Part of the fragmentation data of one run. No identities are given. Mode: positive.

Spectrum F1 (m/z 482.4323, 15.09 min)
m/z:
283.175, 465.373, 177.110, 133.086, 89.062, 223.061, 221.138, 202.105, 480.390, 133.099
Abund:
100, 14, 14, 9, 8, 7, 6, 5, 3, 3

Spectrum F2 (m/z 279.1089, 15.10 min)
m/z:
149.023, 121.028, 149.040, 201.044, 150.028, 219.057, 183.033, 219.071, 154.076, 183.057, 121.042, 261.216, 178.990, 149.129
Abund:
100, 32, 23, 19, 15, 10, 9, 9, 8, 7, 6, 6, 4, 4

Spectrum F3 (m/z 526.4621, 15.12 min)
m/z:
327.200, 523.603, 328.206, 133.086, 509.410, 89.059, 524.604, 524.615, 329.207, 177.111, 221.138, 509.386, 177.120, 133.109
Abund:
100, 24, 16, 12, 9, 9, 7, 6, 6, 6, 5, 5, 4, 4

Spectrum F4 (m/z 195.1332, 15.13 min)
m/z:
135.044, 107.048, 136.047, 135.061, 135.072, 107.059, 175.091, 136.073, 145.977, 118.042, 89.041, 108.053, 178.096, 89.125
Abund:
100, 42, 30, 15, 15, 9, 9, 8, 8, 8, 8, 8, 8, 7

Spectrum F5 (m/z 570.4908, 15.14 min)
m/z:
371.225, 554.512, 282.280, 553.432, 372.225, 89.059, 264.268, 133.084, 536.500, 177.114, 555.498, 555.541, 309.189, 252.268
Abund:
100, 27, 25, 20, 18, 12, 11, 9, 8, 7, 6, 5, 5, 4

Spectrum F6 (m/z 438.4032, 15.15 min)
m/z:
239.149, 133.084, 421.351, 89.059, 240.151, 177.108, 195.122, 221.138, 239.189
Abund:
100, 14, 13, 12, 12, 6, 3, 3, 3

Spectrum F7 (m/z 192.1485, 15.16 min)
m/z:
135.046, 105.069, 133.066, 107.049, 190.159, 103.055, 134.068, 177.116, 90.047, 169.954, 135.070, 146.983, 176.122, 121.080
Abund:
100, 67, 56, 28, 20, 16, 13, 12, 11, 9, 8, 7, 7, 6

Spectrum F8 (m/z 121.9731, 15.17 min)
m/z:
95.059, 108.083, 111.054, 107.073, 79.057, 106.062, 72.060
Abund:
100, 36, 33, 24, 21, 16, 6

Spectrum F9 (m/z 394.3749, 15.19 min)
m/z:
195.122, 133.085, 89.060, 177.111, 196.126, 377.318, 375.305, 195.156, 375.331
Abund:
100, 17, 11, 11, 9, 4, 3, 3, 3

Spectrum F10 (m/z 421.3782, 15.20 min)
m/z:
149.022, 419.269, 177.111, 341.271, 127.111, 213.091, 239.148, 419.229, 92.050, 222.103, 293.156, 313.100, 305.241, 256.236
Abund:
100, 60, 53, 53, 40, 38, 36, 30, 27, 27, 27, 26, 25, 24

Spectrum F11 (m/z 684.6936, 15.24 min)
m/z:
282.282, 359.027, 225.042, 666.631, 310.309, 300.291, 264.265, 429.084, 283.281, 667.636, 149.051, 299.061, 239.091, 430.110
Abund:
100, 77, 73, 56, 46, 39, 34, 33, 30, 30, 29, 28, 28, 26

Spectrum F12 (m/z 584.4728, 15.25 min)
m/z:
371.223, 567.551, 135.102, 134.092, 428.729, 183.035, 567.444, 451.279, 181.120, 453.734, 567.466, 264.276, 540.385, 568.425
Abund:
100, 98, 91, 81, 68, 65, 65, 63, 61, 61, 61, 60, 60, 60

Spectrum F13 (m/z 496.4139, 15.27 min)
m/z:
494.563, 451.362, 283.175, 133.088, 205.107, 496.407, 477.824, 213.222, 451.414, 301.282, 177.113, 469.354, 479.365, 140.070
Abund:
100, 96, 70, 58, 50, 46, 42, 35, 34, 33, 32, 31, 31, 29

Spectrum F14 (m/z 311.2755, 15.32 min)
m/z:
309.130, 99.086, 89.058, 293.240, 205.080, 251.092, 155.047, 183.170, 93.072, 175.114, 270.872, 141.073, 240.159, 79.056
Abund:
100, 96, 71, 65, 51, 47, 45, 42, 40, 40, 40, 39, 39, 38

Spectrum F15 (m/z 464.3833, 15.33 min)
m/z:
171.137, 427.311, 239.157, 172.135, 195.118, 234.075, 253.133, 261.128, 233.151, 287.242, 310.049, 140.084, 370.090, 413.967
Abund:
100, 7, 6, 5, 4, 4, 4, 4, 4, 4, 4, 4, 4, 4

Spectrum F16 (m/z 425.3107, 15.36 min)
m/z:
149.021, 135.119, 140.070, 407.336, 423.273, 149.034, 270.900, 150.024, 310.950, 161.991, 267.194, 403.888, 358.264, 184.895
Abund:
100, 43, 43, 29, 29, 28, 27, 26, 26, 25, 25, 25, 24, 23

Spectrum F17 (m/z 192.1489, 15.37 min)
m/z:
133.065, 135.045, 105.071, 108.904, 90.046, 149.935, 107.050, 89.041, 121.963, 107.073, 115.051, 122.037, 158.091, 123.966
Abund:
100, 64, 62, 32, 23, 16, 14, 9, 9, 9, 9, 9, 9, 8

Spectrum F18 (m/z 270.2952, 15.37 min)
m/z:
158.153, 159.156, 158.165, 196.963, 93.069, 250.984, 241.989, 254.175, 230.821, 114.967, 221.888, 226.124, 129.067, 133.086
Abund:
100, 24, 15, 14, 11, 10, 9, 9, 7, 6, 6, 6, 6, 6

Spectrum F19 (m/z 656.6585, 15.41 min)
m/z:
282.278, 638.604, 300.288, 264.266, 639.608, 640.616, 265.250, 327.094, 101.065, 123.116, 190.900, 318.304, 328.322, 638.652
Abund:
100, 58, 53, 46, 27, 23, 18, 17, 14, 13, 11, 11, 11, 11

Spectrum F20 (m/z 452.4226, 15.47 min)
m/z:
239.147, 133.086, 240.152, 89.058, 177.111, 195.123, 311.126
Abund:
100, 13, 10, 9, 6, 4, 3

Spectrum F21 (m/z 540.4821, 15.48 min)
m/z:
327.198, 328.207, 177.111, 133.085, 199.128, 89.060, 341.064, 523.407, 359.082, 283.172, 206.876, 270.311, 250.245
Abund:
100, 14, 13, 13, 7, 6, 6, 5, 5, 4, 4, 3, 3

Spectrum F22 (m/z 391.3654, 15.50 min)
m/z:
149.021, 195.123, 149.039, 183.211, 89.057, 167.028, 133.085, 206.908, 342.094, 135.087, 257.241, 197.109, 288.871, 97.101
Abund:
100, 26, 16, 16, 12, 10, 9, 7, 7, 6, 6, 6, 6, 6

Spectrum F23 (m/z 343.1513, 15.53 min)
m/z:
343.155, 301.136, 240.230, 327.078, 341.268, 341.405, 145.137, 151.093, 241.192, 88.077, 133.084, 189.004, 225.048, 265.215
Abund:
100, 75, 69, 66, 65, 49, 42, 42, 39, 38, 38, 35, 34, 34

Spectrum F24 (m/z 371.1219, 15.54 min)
m/z:
285.011, 369.430, 368.425, 369.299, 286.014, 355.068, 335.288, 86.059, 268.970, 369.367, 369.238, 369.321, 276.168, 288.122
Abund:
100, 94, 89, 65, 40, 40, 23, 20, 19, 17, 17, 14, 13, 12

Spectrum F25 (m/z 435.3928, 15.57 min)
m/z:
193.012, 305.137, 211.024, 193.027, 323.147, 306.141, 194.017, 165.015, 305.165, 98.983
Abund:
100, 30, 29, 16, 13, 9, 8, 7, 5, 3

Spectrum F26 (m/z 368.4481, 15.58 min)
m/z:
368.451, 285.008, 355.068, 299.054, 268.975, 225.046, 273.189, 227.124, 324.332, 129.057, 89.063, 232.999, 121.058, 157.096
Abund:
100, 92, 91, 51, 48, 41, 39, 35, 31, 25, 23, 22, 21, 21

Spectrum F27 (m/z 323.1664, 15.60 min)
m/z:
165.019, 193.011, 279.102, 167.067, 239.119, 191.087, 261.898, 81.069, 321.274, 96.087, 156.040, 290.087, 83.091, 321.087
Abund:
100, 99, 36, 32, 28, 28, 27, 25, 25, 23, 23, 23, 22, 22

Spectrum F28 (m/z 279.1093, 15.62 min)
m/z:
149.022, 219.055, 201.042, 171.036, 150.029, 183.031, 170.029, 170.041, 220.059, 153.070, 142.941, 173.049, 167.035, 99.040
Abund:
100, 66, 48, 19, 15, 12, 10, 9, 9, 8, 7, 7, 6, 6

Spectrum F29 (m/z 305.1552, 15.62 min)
m/z:
193.013, 149.027, 113.059, 211.024, 91.054, 165.021, 156.078, 109.027, 194.014, 105.035, 121.904, 182.104, 305.152, 98.037
Abund:
100, 74, 72, 30, 21, 20, 18, 18, 17, 17, 16, 16, 16, 15

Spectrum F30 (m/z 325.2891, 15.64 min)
m/z:
193.021, 279.094, 83.083, 280.087, 193.005, 269.257, 299.997, 219.877, 237.071, 305.249, 183.027, 258.869, 101.097, 109.032
Abund:
100, 63, 55, 49, 45, 41, 41, 39, 39, 39, 38, 38, 37, 37

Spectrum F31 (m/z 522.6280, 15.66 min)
m/z:
177.056, 270.313, 495.831, 270.327, 270.331, 177.073, 520.411, 298.353, 399.779, 297.150, 477.819, 178.057, 400.802, 443.060
Abund:
100, 94, 74, 54, 39, 35, 31, 29, 24, 24, 23, 23, 22, 22

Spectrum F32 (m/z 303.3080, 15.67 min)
m/z:
113.060, 193.013, 114.053, 267.191, 153.088, 149.026, 193.028, 268.063, 245.131, 149.133, 144.089, 157.094, 97.078, 107.073
Abund:
100, 13, 11, 11, 10, 9, 9, 9, 9, 9, 8, 8, 7, 7

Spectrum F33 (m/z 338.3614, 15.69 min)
m/z:
95.084, 109.101, 321.313, 221.890, 321.339, 89.061, 115.105, 97.098, 143.086, 261.256, 96.089, 301.141, 220.177, 128.107
Abund:
100, 83, 79, 74, 72, 66, 66, 64, 64, 62, 60, 60, 57, 55

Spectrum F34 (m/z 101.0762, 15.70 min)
m/z:
101.078, 72.501, 77.069, 87.439
Abund:
100, 21, 21, 21

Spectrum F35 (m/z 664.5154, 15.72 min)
m/z:
284.708, 87.042, 313.732, 233.181, 233.171, 175.130, 203.127, 395.262, 176.132, 337.225, 453.307, 412.274, 435.289, 494.337
Abund:
100, 93, 67, 52, 36, 34, 33, 29, 28, 27, 23, 23, 22, 21

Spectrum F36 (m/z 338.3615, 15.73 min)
m/z:
321.316, 304.308, 139.123, 125.130, 233.229, 95.087, 167.142, 195.165, 81.078, 119.087, 129.059, 136.118, 216.999, 237.217
Abund:
100, 90, 72, 51, 47, 46, 46, 44, 42, 41, 41, 41, 40, 40

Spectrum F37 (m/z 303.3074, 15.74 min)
m/z:
113.061, 193.013, 301.075, 228.201, 212.234, 280.949, 185.091, 209.892, 301.213, 85.104, 251.166, 113.003, 113.074, 166.954
Abund:
100, 52, 45, 32, 30, 30, 26, 26, 26, 25, 25, 23, 23, 23

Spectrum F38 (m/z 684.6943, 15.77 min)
m/z:
337.270, 282.278, 225.041, 359.027, 167.056, 239.093, 429.083, 264.266, 229.139, 666.634, 430.085, 282.296, 300.284, 310.310
Abund:
100, 78, 64, 62, 55, 54, 53, 48, 46, 44, 42, 34, 33, 32

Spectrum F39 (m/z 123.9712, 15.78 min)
m/z:
122.095, 121.968, 122.083, 96.044, 79.054, 82.938, 110.944, 96.065, 114.032
Abund:
100, 26, 22, 20, 17, 15, 14, 13, 7

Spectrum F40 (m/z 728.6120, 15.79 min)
m/z:
276.267, 710.554, 548.501, 711.561, 530.488, 549.502, 277.271, 259.240, 272.255, 294.277, 710.609, 531.486, 550.510, 247.239
Abund:
100, 88, 52, 35, 28, 24, 23, 16, 15, 11, 8, 8, 7, 6

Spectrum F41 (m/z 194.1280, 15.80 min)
m/z:
135.044, 133.064, 105.069, 107.048, 192.137, 134.070, 89.061, 107.060, 106.066, 91.052, 134.079, 118.042, 79.054, 135.066
Abund:
100, 66, 54, 53, 29, 21, 13, 13, 12, 10, 10, 8, 8, 8

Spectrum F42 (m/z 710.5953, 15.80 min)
m/z:
276.271, 175.128, 708.626, 96.092, 233.176, 374.103, 343.123, 707.604, 710.585, 371.171, 291.973, 329.163, 504.363, 358.227
Abund:
100, 62, 44, 44, 44, 38, 37, 37, 31, 30, 28, 28, 27, 27

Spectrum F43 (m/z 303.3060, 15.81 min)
m/z:
113.059, 301.148, 113.086, 237.977, 301.332, 145.091, 163.104, 208.884, 259.217, 111.133, 119.017, 185.001, 189.988, 250.757
Abund:
100, 34, 31, 28, 28, 28, 27, 27, 27, 26, 26, 25, 24, 24

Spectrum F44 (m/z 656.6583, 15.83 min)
m/z:
282.278, 638.617, 638.603, 300.288, 264.266, 283.281, 639.612, 265.265, 265.250, 620.586, 301.294, 252.270, 264.290, 300.324
Abund:
100, 39, 39, 34, 34, 22, 18, 16, 13, 12, 10, 9, 9, 8

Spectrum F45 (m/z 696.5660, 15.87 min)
m/z:
309.277, 310.280, 679.489, 679.502, 309.326, 177.110, 270.707, 694.513
Abund:
100, 21, 7, 5, 4, 4, 3, 3

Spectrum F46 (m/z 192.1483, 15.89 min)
m/z:
133.067, 107.047, 105.066, 135.044, 105.082, 123.964, 108.900, 174.127, 81.033, 109.099, 151.097, 106.073, 136.044, 144.080
Abund:
100, 53, 52, 38, 17, 17, 11, 10, 10, 9, 9, 8, 7, 7

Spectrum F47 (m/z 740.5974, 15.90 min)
m/z:
309.279, 737.526, 310.285, 599.488, 737.518, 723.519, 599.518, 570.407, 570.390, 600.519, 729.512, 233.175, 675.418, 723.541
Abund:
100, 22, 21, 15, 15, 14, 11, 9, 8, 8, 8, 8, 8, 8

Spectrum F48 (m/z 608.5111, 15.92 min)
m/z:
309.277, 355.071, 591.447, 310.280, 285.007, 299.055, 167.050, 569.381, 356.066, 177.110, 239.101, 310.316
Abund:
100, 24, 23, 21, 11, 8, 8, 4, 4, 3, 3, 3

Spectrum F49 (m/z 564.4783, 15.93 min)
m/z:
309.277, 310.283, 547.417, 237.113, 548.417, 209.114, 309.319, 310.311, 310.314
Abund:
100, 20, 18, 7, 7, 5, 4, 4, 3

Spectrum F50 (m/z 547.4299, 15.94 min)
m/z:
305.137, 193.012, 323.146, 306.135, 211.021, 324.150, 306.150, 194.015, 365.204, 193.033, 381.051, 305.215, 305.089, 490.134
Abund:
100, 91, 62, 23, 20, 15, 10, 6, 6, 5, 5, 4, 4, 3

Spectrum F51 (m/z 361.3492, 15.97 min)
m/z:
158.966, 267.027, 327.044, 319.066, 252.982, 165.988, 166.042, 120.984, 189.105, 209.889, 297.206, 177.113, 105.069, 255.932
Abund:
100, 94, 90, 75, 69, 67, 67, 65, 65, 63, 63, 61, 59, 59

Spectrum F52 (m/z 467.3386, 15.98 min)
m/z:
465.425, 177.114, 465.280, 246.984, 175.098, 256.086, 283.170, 233.008, 267.176, 283.139, 327.078, 407.077, 139.115, 242.890
Abund:
100, 98, 98, 70, 60, 59, 57, 55, 55, 55, 55, 55, 53, 53

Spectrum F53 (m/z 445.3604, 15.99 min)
m/z:
427.319, 343.255, 409.319, 93.070, 410.307, 385.176, 443.329, 411.329, 384.138, 105.069, 307.290, 269.008, 399.318, 100.966
Abund:
100, 39, 32, 30, 28, 27, 27, 25, 23, 22, 21, 20, 20, 20

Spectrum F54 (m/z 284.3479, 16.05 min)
m/z:
261.893, 231.900, 127.118, 225.885, 100.080, 137.017, 149.062, 162.040, 105.071, 113.060, 211.098, 223.094, 236.877, 167.071
Abund:
100, 72, 68, 66, 64, 62, 62, 62, 60, 60, 60, 60, 57, 55

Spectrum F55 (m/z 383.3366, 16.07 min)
m/z:
338.365, 320.895, 191.036, 151.093, 303.302, 111.084, 176.991, 197.109, 222.162, 237.219, 249.261, 123.118, 133.084, 142.141
Abund:
100, 83, 81, 76, 76, 74, 74, 74, 74, 74, 74, 71, 71, 71

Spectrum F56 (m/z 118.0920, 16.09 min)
m/z:
86.101, 102.947, 86.094, 100.109, 101.928
Abund:
100, 100, 97, 81, 19

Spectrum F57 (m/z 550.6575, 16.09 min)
m/z:
297.274, 298.353, 305.140, 323.151, 193.011, 299.354, 306.152, 203.129, 194.017, 117.089, 381.063, 215.151, 276.266, 291.215
Abund:
100, 77, 74, 53, 51, 43, 28, 27, 27, 25, 22, 21, 21, 20

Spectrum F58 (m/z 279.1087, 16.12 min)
m/z:
219.058, 149.021, 201.044, 183.034, 150.021, 174.076, 125.012, 173.053, 220.062, 154.078, 149.008, 105.030, 171.035, 121.021
Abund:
100, 92, 49, 37, 18, 18, 17, 17, 17, 16, 15, 15, 14, 13

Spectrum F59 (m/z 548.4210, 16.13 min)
m/z:
193.013, 305.138, 323.149, 87.045, 175.131, 324.152, 298.346, 211.022, 115.076, 203.124, 233.170, 194.015, 193.000, 305.117
Abund:
100, 81, 52, 47, 35, 27, 22, 17, 16, 13, 13, 13, 13, 12

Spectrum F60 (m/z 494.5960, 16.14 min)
m/z:
270.315, 298.348, 283.182, 242.285, 322.824, 447.145, 479.488, 140.995, 331.969, 384.303, 196.985, 274.081, 349.178, 396.233
Abund:
100, 46, 31, 21, 20, 19, 16, 15, 15, 15, 14, 14, 13, 13

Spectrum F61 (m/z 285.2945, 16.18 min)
m/z:
212.946, 219.042, 205.157, 130.097, 239.140, 189.872, 168.072, 238.882, 249.897, 251.232, 88.073, 155.150, 167.043, 227.067
Abund:
100, 74, 69, 67, 67, 64, 62, 62, 62, 62, 60, 60, 60, 60

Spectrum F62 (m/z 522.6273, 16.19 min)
m/z:
495.836, 270.315, 339.290, 357.140, 184.070, 496.835, 520.271, 399.797, 361.796, 457.446, 222.911, 362.079, 256.057, 280.123
Abund:
100, 85, 41, 28, 26, 25, 25, 24, 21, 21, 21, 21, 20, 20

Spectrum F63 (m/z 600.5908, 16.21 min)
m/z:
282.277, 583.551, 583.547, 582.550, 300.289, 264.265, 109.100, 264.282, 173.086, 266.259, 313.084, 598.453, 283.301, 309.284
Abund:
100, 83, 78, 56, 48, 46, 24, 23, 22, 20, 20, 20, 18, 18

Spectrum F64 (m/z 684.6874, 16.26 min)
m/z:
429.087, 359.028, 225.040, 666.635, 667.640, 239.093, 310.306, 299.063, 285.008, 666.652, 264.269, 355.068, 270.278, 300.285
Abund:
100, 78, 52, 44, 40, 36, 36, 36, 33, 32, 24, 24, 23, 21

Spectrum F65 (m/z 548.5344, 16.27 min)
m/z:
305.135, 193.014, 298.341, 323.152, 276.269, 298.359, 296.327, 368.292, 530.490, 445.150, 306.137, 529.230, 323.130, 132.977
Abund:
100, 43, 39, 30, 29, 29, 25, 22, 19, 17, 17, 16, 16, 15

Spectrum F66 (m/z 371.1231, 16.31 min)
m/z:
368.425, 369.426, 177.108, 303.018, 285.020, 369.296, 135.000, 355.078, 89.058, 81.035, 91.059, 312.123, 317.070, 200.865
Abund:
100, 33, 32, 30, 29, 29, 27, 24, 22, 21, 18, 18, 18, 17

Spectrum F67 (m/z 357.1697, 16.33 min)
m/z:
152.060, 339.320, 245.961, 161.092, 321.317, 197.077, 319.101, 193.988, 209.907, 274.221, 301.154, 354.406, 153.069, 158.103
Abund:
100, 78, 67, 63, 63, 61, 61, 59, 59, 59, 55, 55, 53, 53

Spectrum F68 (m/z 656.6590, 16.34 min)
m/z:
282.278, 638.608, 264.269, 300.286, 639.613, 265.253, 252.266, 638.638, 270.280, 310.309, 620.605, 300.303, 638.643, 271.277
Abund:
100, 65, 59, 39, 35, 24, 16, 13, 12, 12, 11, 10, 9, 8

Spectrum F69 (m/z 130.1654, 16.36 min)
m/z:
121.967, 86.093, 87.057, 83.926, 84.939, 97.060
Abund:
100, 32, 30, 20, 6, 6

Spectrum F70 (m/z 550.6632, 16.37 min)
m/z:
550.661, 298.347, 298.356, 471.092, 473.337, 385.071, 363.255, 193.012, 306.144, 355.061, 548.612, 346.976, 381.051, 321.219
Abund:
100, 73, 69, 33, 30, 30, 29, 28, 28, 26, 24, 23, 23, 22

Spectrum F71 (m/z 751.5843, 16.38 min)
m/z:
117.090, 175.133, 87.044, 159.136, 233.177, 101.094, 157.120, 115.075, 400.796, 285.209, 342.737, 329.247, 265.168, 272.118
Abund:
100, 38, 36, 36, 34, 26, 23, 22, 19, 17, 16, 16, 15, 15

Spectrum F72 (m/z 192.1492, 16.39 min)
m/z:
135.044, 107.048, 105.071, 133.064, 133.076, 133.079, 108.910, 133.073, 121.963, 106.066, 145.085, 79.054, 151.001, 117.033
Abund:
100, 73, 65, 44, 24, 18, 18, 18, 15, 11, 11, 11, 11, 10

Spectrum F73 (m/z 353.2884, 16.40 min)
m/z:
179.141, 303.229, 321.237, 103.074, 335.253, 293.246, 105.081, 95.088, 351.265, 266.181, 175.126, 134.112, 322.237, 152.103
Abund:
100, 99, 74, 67, 67, 53, 42, 39, 39, 28, 27, 24, 24, 24

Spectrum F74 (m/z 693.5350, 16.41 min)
m/z:
284.708, 175.134, 117.092, 313.727, 184.074, 357.149, 99.079, 253.194, 483.193, 309.264, 300.282, 528.362, 87.044, 337.211
Abund:
100, 61, 57, 52, 51, 38, 36, 35, 30, 28, 28, 25, 25, 25

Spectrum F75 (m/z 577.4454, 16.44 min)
m/z:
87.044, 395.266, 528.373, 435.296, 233.172, 200.122, 470.331, 176.131, 256.189, 247.173, 528.367, 117.091, 436.306, 465.351
Abund:
100, 33, 26, 24, 24, 23, 21, 20, 19, 19, 19, 18, 18, 18

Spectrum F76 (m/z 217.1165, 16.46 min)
m/z:
105.071, 158.095, 130.966, 186.113, 161.050, 115.051, 130.066, 143.071, 90.977, 199.113, 171.056, 174.139, 183.126, 195.028
Abund:
100, 85, 80, 78, 73, 71, 71, 71, 68, 68, 63, 63, 61, 61

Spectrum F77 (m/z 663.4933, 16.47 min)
m/z:
495.268, 439.201, 496.275, 115.074, 342.743, 607.383, 440.204, 87.044, 630.377, 551.329, 619.808, 383.146, 262.198, 541.449
Abund:
100, 52, 42, 35, 30, 29, 29, 22, 19, 19, 17, 17, 16, 16

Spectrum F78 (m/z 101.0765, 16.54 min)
m/z:
98.982, 98.060, 99.002
Abund:
100, 97, 87

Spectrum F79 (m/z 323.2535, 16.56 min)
m/z:
98.982, 129.992, 304.121, 149.023, 266.891, 232.130, 279.163, 199.128, 150.908, 108.060, 166.010, 186.962, 215.900, 222.071
Abund:
100, 42, 42, 40, 35, 34, 32, 31, 28, 25, 25, 25, 25, 25

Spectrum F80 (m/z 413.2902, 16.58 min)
m/z:
301.140, 189.016, 301.155, 302.146, 271.153, 411.330, 371.161, 385.084, 119.084, 173.100, 301.173, 411.352, 411.202, 246.101
Abund:
100, 40, 37, 23, 22, 19, 16, 13, 12, 10, 10, 10, 9, 8

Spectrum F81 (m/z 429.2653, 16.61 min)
m/z:
131.108, 427.249, 373.125, 427.344, 427.188, 235.130, 158.941, 303.147, 321.167, 361.194, 317.228, 352.289, 413.183, 427.301
Abund:
100, 97, 86, 71, 62, 60, 51, 49, 49, 49, 48, 46, 46, 46

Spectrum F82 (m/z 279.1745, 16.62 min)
m/z:
149.020, 201.046, 219.058, 150.024, 133.023, 154.079, 219.073, 202.047, 219.098, 220.063, 107.968, 173.062, 160.122, 184.039
Abund:
100, 26, 23, 13, 11, 9, 8, 8, 8, 7, 5, 5, 4, 4

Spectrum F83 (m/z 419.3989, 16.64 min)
m/z:
171.138, 385.076, 417.110, 400.108, 400.094, 305.077, 345.996, 265.210, 377.328, 171.164, 417.278, 149.131, 269.099, 263.237
Abund:
100, 92, 83, 81, 79, 71, 71, 69, 69, 67, 65, 63, 63, 62

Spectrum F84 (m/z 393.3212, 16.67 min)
m/z:
149.023, 167.033, 150.027, 183.210, 113.130, 241.252, 375.350, 127.149, 99.117, 117.089, 281.173, 299.295, 193.141, 168.038
Abund:
100, 17, 12, 12, 7, 5, 5, 4, 4, 4, 4, 4, 3, 3

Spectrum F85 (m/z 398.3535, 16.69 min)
m/z:
357.145, 396.287, 269.214, 311.283, 95.084, 383.221, 107.992, 340.358, 358.154, 115.076, 159.099, 203.145, 216.132, 304.979
Abund:
100, 36, 30, 30, 29, 29, 27, 27, 27, 26, 26, 26, 26, 26

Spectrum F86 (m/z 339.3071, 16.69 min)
m/z:
182.975, 135.004, 240.088, 256.265, 99.026, 302.157, 140.133, 170.968, 133.088, 337.236, 337.281, 337.703, 117.020, 223.169
Abund:
100, 97, 89, 84, 76, 65, 62, 59, 57, 57, 57, 57, 54, 54

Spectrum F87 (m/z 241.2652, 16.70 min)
m/z:
199.172, 147.970, 161.966, 85.065, 158.066, 185.116, 227.106, 239.147, 96.080, 197.054, 239.206, 96.040, 99.098, 177.957
Abund:
100, 94, 94, 91, 91, 91, 89, 89, 86, 86, 80, 77, 74, 74

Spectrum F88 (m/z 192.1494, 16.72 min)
m/z:
105.069, 133.064, 135.043, 107.048, 89.038, 106.070, 134.071, 90.046, 135.061, 133.082, 118.042, 77.036, 105.089, 108.902
Abund:
100, 70, 64, 34, 13, 13, 10, 9, 9, 9, 8, 7, 6, 6

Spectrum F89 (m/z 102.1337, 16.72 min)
m/z:
97.748, 81.025, 88.523
Abund:
100, 86, 86

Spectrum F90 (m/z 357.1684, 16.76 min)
m/z:
355.151, 355.125, 142.940, 355.277, 355.188, 275.227, 355.293, 202.876, 245.116, 321.084, 355.413, 129.986, 135.045, 136.958
Abund:
100, 20, 17, 16, 15, 9, 9, 7, 5, 5, 5, 5, 5, 5

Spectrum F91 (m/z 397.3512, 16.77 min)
m/z:
357.144, 355.149, 358.140, 356.157, 358.155, 375.165, 357.176, 395.300, 395.334, 90.975, 395.288, 302.953, 258.936, 264.949
Abund:
100, 64, 23, 20, 19, 13, 12, 10, 8, 8, 6, 5, 5, 5
